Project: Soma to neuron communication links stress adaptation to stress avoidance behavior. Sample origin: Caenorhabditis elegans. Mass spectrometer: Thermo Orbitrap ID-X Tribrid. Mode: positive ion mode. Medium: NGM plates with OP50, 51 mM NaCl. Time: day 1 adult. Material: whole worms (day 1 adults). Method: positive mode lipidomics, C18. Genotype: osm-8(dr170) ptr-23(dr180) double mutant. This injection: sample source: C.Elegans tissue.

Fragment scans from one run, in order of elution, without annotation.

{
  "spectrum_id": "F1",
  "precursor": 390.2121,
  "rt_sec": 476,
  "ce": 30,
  "mz": [149.0229, 52.7978, 80.7170, 117.3599, 106.6894, 62.6780, 171.1109, 273.2529, 88.7804],
  "rel": [1000, 159, 152, 151, 150, 146, 146, 134, 132]
}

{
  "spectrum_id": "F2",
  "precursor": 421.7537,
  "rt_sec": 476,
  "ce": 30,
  "mz": [133.1678, 371.9046, 319.1941, 85.1024, 93.8586],
  "rel": [1000, 951, 907, 838, 832]
}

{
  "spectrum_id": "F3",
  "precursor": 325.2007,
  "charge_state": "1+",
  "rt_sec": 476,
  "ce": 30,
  "mz": [321.9344, 173.7499, 113.7709, 118.4843, 88.1837, 53.4182, 82.8304, 83.2164, 122.8882],
  "rel": [1000, 873, 868, 868, 860, 810, 809, 804, 778]
}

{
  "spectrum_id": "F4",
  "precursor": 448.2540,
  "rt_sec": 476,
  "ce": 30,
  "mz": [165.8792, 254.1611, 91.0221, 384.9622, 330.1701],
  "rel": [1000, 916, 915, 897, 887]
}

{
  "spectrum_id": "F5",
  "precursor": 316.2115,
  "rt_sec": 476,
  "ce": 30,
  "mz": [316.2092, 88.1117, 109.0639, 120.0110, 150.1683],
  "rel": [1000, 613, 592, 579, 545]
}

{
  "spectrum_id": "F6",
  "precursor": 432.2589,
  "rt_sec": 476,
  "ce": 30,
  "mz": [88.1116, 143.9483, 131.9680, 177.0920, 54.0428],
  "rel": [1000, 633, 595, 569, 562]
}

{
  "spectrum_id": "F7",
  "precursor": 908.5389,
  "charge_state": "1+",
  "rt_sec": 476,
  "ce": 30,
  "mz": [643.4643, 826.5345, 146.9819, 767.4638, 184.0737, 621.4887, 827.5485, 644.4794],
  "rel": [1000, 485, 457, 379, 268, 138, 129, 126]
}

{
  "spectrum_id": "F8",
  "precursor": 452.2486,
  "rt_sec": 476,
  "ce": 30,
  "mz": [100.9543, 181.7631, 64.9940, 59.9543, 97.2498],
  "rel": [1000, 887, 826, 768, 768]
}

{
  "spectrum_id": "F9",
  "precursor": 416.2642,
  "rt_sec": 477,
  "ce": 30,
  "mz": [113.0603, 307.8046, 182.9052, 379.4847],
  "rel": [1000, 955, 891, 825]
}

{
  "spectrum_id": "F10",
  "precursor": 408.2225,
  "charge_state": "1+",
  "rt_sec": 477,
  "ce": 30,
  "mz": [212.7265, 92.4623, 51.0749, 195.1232],
  "rel": [1000, 935, 917, 847]
}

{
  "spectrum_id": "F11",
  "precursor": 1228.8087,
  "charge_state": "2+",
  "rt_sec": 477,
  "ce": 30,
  "mz": [643.4691, 826.5366, 767.4612, 644.4728, 827.5316, 768.4637, 621.4921, 196.2475, 426.2302, 186.3406, 451.3867],
  "rel": [1000, 746, 561, 398, 291, 172, 74, 52, 48, 48, 47]
}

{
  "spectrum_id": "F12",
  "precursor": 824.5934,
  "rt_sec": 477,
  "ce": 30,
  "mz": [184.0731, 502.3321, 524.3096, 525.3168, 503.3340],
  "rel": [1000, 98, 80, 75, 60]
}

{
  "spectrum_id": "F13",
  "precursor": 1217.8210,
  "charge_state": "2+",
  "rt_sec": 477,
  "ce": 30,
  "mz": [184.0732, 643.4676, 826.5288, 804.5540, 644.4763, 524.3134, 502.3290, 767.4648, 827.5412, 198.0894, 525.3167, 768.4709, 621.4865, 805.5617, 300.0361, 185.0769, 1785.8075, 333.9480],
  "rel": [1000, 277, 210, 142, 124, 121, 103, 101, 99, 48, 45, 41, 41, 40, 39, 35, 33, 33]
}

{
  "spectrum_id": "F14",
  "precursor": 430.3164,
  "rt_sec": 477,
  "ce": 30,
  "mz": [389.7575, 150.9821, 51.7935],
  "rel": [1000, 983, 966]
}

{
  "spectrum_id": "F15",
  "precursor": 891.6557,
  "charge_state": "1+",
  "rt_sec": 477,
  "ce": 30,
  "mz": [184.0734, 198.2909, 830.4634, 458.6290, 109.2288, 186.1377],
  "rel": [1000, 440, 379, 322, 318, 302]
}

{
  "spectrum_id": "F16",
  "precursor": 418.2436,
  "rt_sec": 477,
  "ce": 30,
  "mz": [88.1121, 63.0102, 170.1769, 100.9646, 131.0513],
  "rel": [1000, 766, 730, 724, 681]
}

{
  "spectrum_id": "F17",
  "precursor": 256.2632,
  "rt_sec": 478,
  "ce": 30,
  "mz": [256.2621, 111.0449, 75.8714, 124.9770, 89.3081, 207.4238, 52.5956, 62.3201, 112.3040],
  "rel": [1000, 233, 183, 179, 175, 161, 156, 149, 136]
}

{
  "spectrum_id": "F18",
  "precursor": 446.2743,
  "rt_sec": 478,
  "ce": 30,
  "mz": [88.1114, 131.7782, 357.2138, 63.0832, 87.2422],
  "rel": [1000, 766, 710, 665, 639]
}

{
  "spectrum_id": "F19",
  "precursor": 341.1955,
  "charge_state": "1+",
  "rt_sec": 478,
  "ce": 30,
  "mz": [55.7404, 146.4347, 223.5694, 281.4131],
  "rel": [1000, 893, 837, 837]
}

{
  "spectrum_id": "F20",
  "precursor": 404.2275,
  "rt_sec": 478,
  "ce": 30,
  "mz": [72.3814, 68.5921, 69.5079],
  "rel": [1000, 874, 816]
}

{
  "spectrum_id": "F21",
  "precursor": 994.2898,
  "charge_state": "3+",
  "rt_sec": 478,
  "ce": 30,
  "mz": [216.1237, 321.6162, 288.2849, 218.6090],
  "rel": [1000, 591, 590, 546]
}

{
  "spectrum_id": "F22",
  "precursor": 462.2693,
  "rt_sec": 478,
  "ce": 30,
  "mz": [130.2718, 203.3136, 337.0680, 248.1463],
  "rel": [1000, 995, 988, 943]
}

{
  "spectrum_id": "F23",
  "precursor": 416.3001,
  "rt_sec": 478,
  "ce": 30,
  "mz": [60.7706, 88.2415, 62.6814, 54.6477],
  "rel": [1000, 945, 930, 878]
}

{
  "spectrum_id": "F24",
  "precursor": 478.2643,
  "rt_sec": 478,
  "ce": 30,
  "mz": [88.1118, 400.9136, 144.8713, 74.0357, 125.9971, 128.1212],
  "rel": [1000, 830, 715, 677, 655, 600]
}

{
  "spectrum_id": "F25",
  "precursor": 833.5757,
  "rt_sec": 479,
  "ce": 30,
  "mz": [184.0730, 185.0770, 186.0782, 524.3143, 502.3293, 124.9996, 525.3179, 104.1073, 317.8915],
  "rel": [1000, 255, 159, 83, 81, 50, 38, 32, 23]
}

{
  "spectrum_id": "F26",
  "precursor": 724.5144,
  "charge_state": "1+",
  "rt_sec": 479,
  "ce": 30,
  "mz": [119.0848, 283.8358, 411.8575, 130.8407, 515.1547, 392.3481, 311.2673],
  "rel": [1000, 167, 165, 158, 155, 154, 146]
}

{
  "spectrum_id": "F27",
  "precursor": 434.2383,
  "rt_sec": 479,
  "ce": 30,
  "mz": [61.5373, 52.1091, 126.7930, 195.5156, 132.7555, 328.7910, 62.8020, 71.5113, 76.0504],
  "rel": [1000, 824, 822, 802, 776, 737, 712, 710, 705]
}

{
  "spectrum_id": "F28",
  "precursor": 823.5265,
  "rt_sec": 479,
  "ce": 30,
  "mz": [184.0732, 502.3305, 86.0961, 524.3158, 209.9843, 177.0005, 287.9969],
  "rel": [1000, 570, 361, 279, 165, 154, 152]
}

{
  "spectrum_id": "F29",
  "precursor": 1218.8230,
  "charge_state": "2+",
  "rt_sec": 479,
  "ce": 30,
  "mz": [184.0732, 502.3312, 644.4749, 826.5286, 524.3154, 827.5352, 643.4675, 768.4662, 2393.8545, 1677.9912, 185.0774, 2065.1238, 804.5656],
  "rel": [1000, 239, 194, 172, 166, 156, 150, 128, 119, 111, 105, 95, 90]
}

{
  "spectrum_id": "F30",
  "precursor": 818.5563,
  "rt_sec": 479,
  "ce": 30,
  "mz": [184.0731, 185.0766, 186.0784, 86.0962, 200.8716],
  "rel": [1000, 177, 82, 36, 25]
}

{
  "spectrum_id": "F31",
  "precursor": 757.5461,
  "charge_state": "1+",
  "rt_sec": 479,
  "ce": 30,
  "mz": [184.0727, 138.0179, 407.8803, 186.0772, 369.2062, 119.0589],
  "rel": [1000, 480, 468, 436, 431, 400]
}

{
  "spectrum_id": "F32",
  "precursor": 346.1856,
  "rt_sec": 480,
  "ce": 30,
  "mz": [85.5150, 161.7007, 51.8308, 81.3658, 97.8455, 119.4670, 61.0753],
  "rel": [1000, 795, 734, 722, 689, 657, 634]
}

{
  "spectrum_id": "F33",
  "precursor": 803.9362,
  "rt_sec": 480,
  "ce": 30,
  "mz": [184.0733, 86.0962, 124.9995],
  "rel": [1000, 30, 18]
}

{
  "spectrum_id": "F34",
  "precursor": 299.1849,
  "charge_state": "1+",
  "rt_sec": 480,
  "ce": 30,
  "mz": [81.0496, 145.3358, 76.5914],
  "rel": [1000, 965, 919]
}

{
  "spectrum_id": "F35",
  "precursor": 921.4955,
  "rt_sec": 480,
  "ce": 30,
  "mz": [184.0731, 524.3127, 502.3322, 301.0125, 300.0133, 804.5541, 525.3212, 485.9843, 590.6154, 375.6865],
  "rel": [1000, 145, 132, 109, 90, 64, 58, 46, 45, 43]
}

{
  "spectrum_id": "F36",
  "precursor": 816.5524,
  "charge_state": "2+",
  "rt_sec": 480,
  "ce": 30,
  "mz": [184.0731, 816.5549, 643.4705, 644.4722, 524.3140, 185.0762],
  "rel": [1000, 26, 20, 18, 16, 15]
}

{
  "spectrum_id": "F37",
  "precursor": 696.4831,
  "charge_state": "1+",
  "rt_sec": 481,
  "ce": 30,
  "mz": [119.0855, 661.4380, 674.6791, 471.7280, 384.1327, 238.9733, 419.6520],
  "rel": [1000, 245, 214, 187, 173, 172, 172]
}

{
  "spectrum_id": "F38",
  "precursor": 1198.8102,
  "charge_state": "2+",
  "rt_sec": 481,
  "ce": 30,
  "mz": [184.0730, 643.4708, 524.3158, 826.5323, 605.4575, 644.4810, 804.5577, 788.5294, 767.4871, 2234.4988, 270.3927, 729.4438, 474.1635, 1198.8092, 185.0779],
  "rel": [1000, 222, 201, 182, 120, 113, 111, 86, 84, 79, 76, 76, 75, 74, 67]
}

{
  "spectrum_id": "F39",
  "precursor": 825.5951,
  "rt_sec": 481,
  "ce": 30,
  "mz": [643.4692, 146.9816, 767.4608, 184.0731, 621.4880, 337.2738, 487.2230, 185.0770, 109.1015, 643.3264, 643.3655, 119.0855, 524.3144, 465.2368, 95.0853, 501.3146, 131.0862, 145.1030],
  "rel": [1000, 447, 259, 172, 83, 36, 33, 18, 15, 15, 15, 14, 14, 14, 13, 10, 10, 10]
}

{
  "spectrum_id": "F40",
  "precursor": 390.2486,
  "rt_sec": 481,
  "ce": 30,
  "mz": [149.0232, 167.0345, 68.9839, 199.1531, 50.9895, 101.0594],
  "rel": [1000, 142, 133, 133, 127, 114]
}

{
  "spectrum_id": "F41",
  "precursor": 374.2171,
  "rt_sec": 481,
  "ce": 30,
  "mz": [172.4669, 57.8348, 239.4916, 58.4521, 186.6160, 54.8758, 60.5510, 151.0509, 194.8448, 139.5693],
  "rel": [1000, 951, 929, 833, 820, 796, 790, 787, 777, 702]
}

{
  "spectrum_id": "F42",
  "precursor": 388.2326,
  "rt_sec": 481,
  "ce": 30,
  "mz": [88.1122, 292.1738, 178.9045, 238.8903, 119.0466, 103.0320, 242.7320],
  "rel": [1000, 490, 484, 480, 439, 437, 412]
}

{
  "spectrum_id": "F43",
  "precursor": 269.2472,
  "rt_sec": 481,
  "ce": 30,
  "mz": [69.4113, 135.0445, 172.1597],
  "rel": [1000, 960, 917]
}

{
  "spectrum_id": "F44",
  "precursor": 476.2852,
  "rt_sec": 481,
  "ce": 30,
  "mz": [460.5253, 91.9154, 249.5652, 71.6692, 448.6671, 145.3897, 68.7340, 56.5479],
  "rel": [1000, 929, 864, 860, 845, 833, 824, 748]
}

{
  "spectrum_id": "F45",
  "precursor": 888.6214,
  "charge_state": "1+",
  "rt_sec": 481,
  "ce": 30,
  "mz": [184.0731, 824.6736, 199.0189, 881.8226, 237.0858],
  "rel": [1000, 129, 101, 99, 89]
}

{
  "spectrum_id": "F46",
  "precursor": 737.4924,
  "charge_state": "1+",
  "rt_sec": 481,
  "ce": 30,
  "mz": [146.9819, 555.4363, 533.4578, 679.4350, 86.0963, 120.0839, 248.7419],
  "rel": [1000, 811, 438, 326, 289, 250, 249]
}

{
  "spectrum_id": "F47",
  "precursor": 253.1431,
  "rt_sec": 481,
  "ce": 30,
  "mz": [89.6075, 93.5551, 226.7590, 116.4440, 59.9176, 87.5524, 59.5478, 104.3793],
  "rel": [1000, 969, 945, 925, 906, 881, 860, 853]
}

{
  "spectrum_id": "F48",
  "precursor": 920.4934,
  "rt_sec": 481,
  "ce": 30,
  "mz": [300.0156, 184.0737, 524.3114, 502.3286, 146.9844, 160.1191, 843.4787, 145.8626, 236.8537],
  "rel": [1000, 635, 383, 352, 209, 183, 168, 166, 164]
}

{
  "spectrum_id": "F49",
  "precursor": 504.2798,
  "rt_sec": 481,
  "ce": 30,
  "mz": [55.2579, 237.3526, 174.8106, 116.6882, 58.6083, 84.0859],
  "rel": [1000, 958, 920, 852, 836, 824]
}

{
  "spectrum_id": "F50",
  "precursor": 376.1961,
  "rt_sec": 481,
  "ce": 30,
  "mz": [149.0339, 57.0330, 51.0266, 112.1174],
  "rel": [1000, 883, 848, 814]
}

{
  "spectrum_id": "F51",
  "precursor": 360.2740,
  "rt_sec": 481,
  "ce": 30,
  "mz": [115.0761, 345.3782, 350.2951, 83.0853, 99.9237, 97.0648],
  "rel": [1000, 936, 924, 895, 866, 834]
}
